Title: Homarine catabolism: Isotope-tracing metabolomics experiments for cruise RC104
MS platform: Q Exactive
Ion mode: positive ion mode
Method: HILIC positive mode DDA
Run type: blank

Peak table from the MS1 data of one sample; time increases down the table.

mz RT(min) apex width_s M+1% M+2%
396.865 24.23 6.4e4 21 - -
317.916 24.23 4.5e4 12 - -
128.980 24.25 1.4e5 12 - -
334.865 24.25 1.2e5 37 - -
124.087 24.25 4.9e4 21 - -
128.981 24.27 1.0e5 17 - -
128.926 24.29 1.7e5 17 - -
242.914 24.29 6.6e4 24 - -
126.103 24.29 5.4e4 17 - -
644.839 24.29 4.5e4 15 - -
253.931 24.30 5.2e4 17 - -
374.883 24.30 4.4e4 9 - -
105.045 24.32 5.8e4 24 - -
546.793 24.32 5.4e4 21 - -
530.816 24.32 5.0e4 7 - -
128.981 24.35 1.7e5 8 - -
209.972 24.35 9.6e4 43 - -
854.797 24.35 7.4e4 6 - -
128.934 24.35 6.9e4 25 - -
480.822 24.35 6.4e4 19 - -
96.081 24.35 5.0e4 13 - -
129.333 24.36 3.2e5 12 - -
82.538 24.36 8.3e4 17 - -
128.935 24.36 8.0e4 20 - -
697.322 24.36 6.2e4 7 - -
128.850 24.36 5.9e4 26 - -
188.941 24.36 5.8e4 13 - -
62.853 24.36 3.9e4 20 - -
886.799 24.36 3.8e4 7 - -
594.801 24.38 4.7e4 10 - -
74.061 24.39 7.6e5 3 - -
119.082 24.39 1.5e5 3 - -
549.366 24.39 1.3e5 12 - -
128.577 24.39 1.0e5 6 - -
625.788 24.39 7.3e4 10 - -
129.058 24.39 6.7e4 6 - -
531.832 24.39 6.5e4 34 - -
235.852 24.39 6.0e4 24 - -
123.669 24.39 4.8e4 5 - -
238.067 24.41 7.0e4 12 - -
656.834 24.41 6.7e4 9 - -
436.357 24.41 6.5e4 15 - -
687.802 24.41 6.1e4 14 - -
77.039 24.41 5.7e4 34 - -
87.056 24.41 5.6e4 11 - -
443.904 24.42 2.2e5 50 - -
104.009 24.42 1.8e5 29 - -
128.975 24.42 6.4e4 18 - -
823.295 24.44 8.7e4 20 - -
396.865 24.44 8.7e4 10 - -
123.691 24.44 4.2e4 7 - -
519.825 24.45 8.9e4 12 - -
886.767 24.45 4.9e4 7 - -
586.785 24.45 4.4e4 7 - -
129.333 24.47 2.8e5 10 - -
602.348 24.47 1.5e5 23 - -
477.846 24.47 7.2e4 15 - -
129.089 24.48 9.2e4 12 - -
76.040 24.48 7.1e4 11 - -
105.043 24.50 1.0e6 27 - -
812.304 24.50 1.5e5 28 - -
119.082 24.50 1.4e5 4 - -
453.891 24.50 8.0e4 9 - -
801.815 24.51 3.0e5 35 - -
128.981 24.51 2.0e5 10 - -
885.295 24.51 1.5e5 25 - -
709.783 24.51 6.7e4 16 - -
90.055 24.51 4.4e4 7 - -
862.812 24.53 9.5e5 44 - -
717.832 24.53 3.5e5 42 - -
675.840 24.53 2.7e5 20 - -
581.838 24.53 2.6e5 29 - -
622.858 24.53 2.4e5 32 - -
832.814 24.53 2.3e5 24 - -
425.867 24.53 1.5e5 41 - -
739.312 24.53 1.1e5 15 - -
509.850 24.53 9.2e4 29 - -
159.030 24.53 8.5e4 14 - -
78.032 24.53 5.1e4 9 - -
664.850 24.54 3.9e5 29 - -
779.833 24.54 3.2e5 37 - -
591.358 24.54 2.4e5 20 - -
749.802 24.54 2.1e5 27 - -
128.927 24.54 1.9e5 20 - -
718.802 24.54 1.5e5 5 - -
802.784 24.54 1.3e5 21 - -
398.885 24.54 1.3e5 18 - -
655.331 24.54 1.1e5 15 - -
426.868 24.54 1.1e5 16 - -
629.840 24.54 6.1e4 6 - -
128.888 24.54 5.6e4 6 - -
803.286 24.54 5.5e4 6 - -
130.958 24.55 1.3e6 39 - -
518.366 24.55 6.1e4 9 - -
84.964 24.55 5.0e4 15 - -
537.874 24.57 7.9e5 38 - -
658.774 24.57 4.7e5 37 - -
622.358 24.57 4.4e5 35 15 -
707.811 24.57 2.4e5 12 - -
541.819 24.57 1.8e5 16 - -
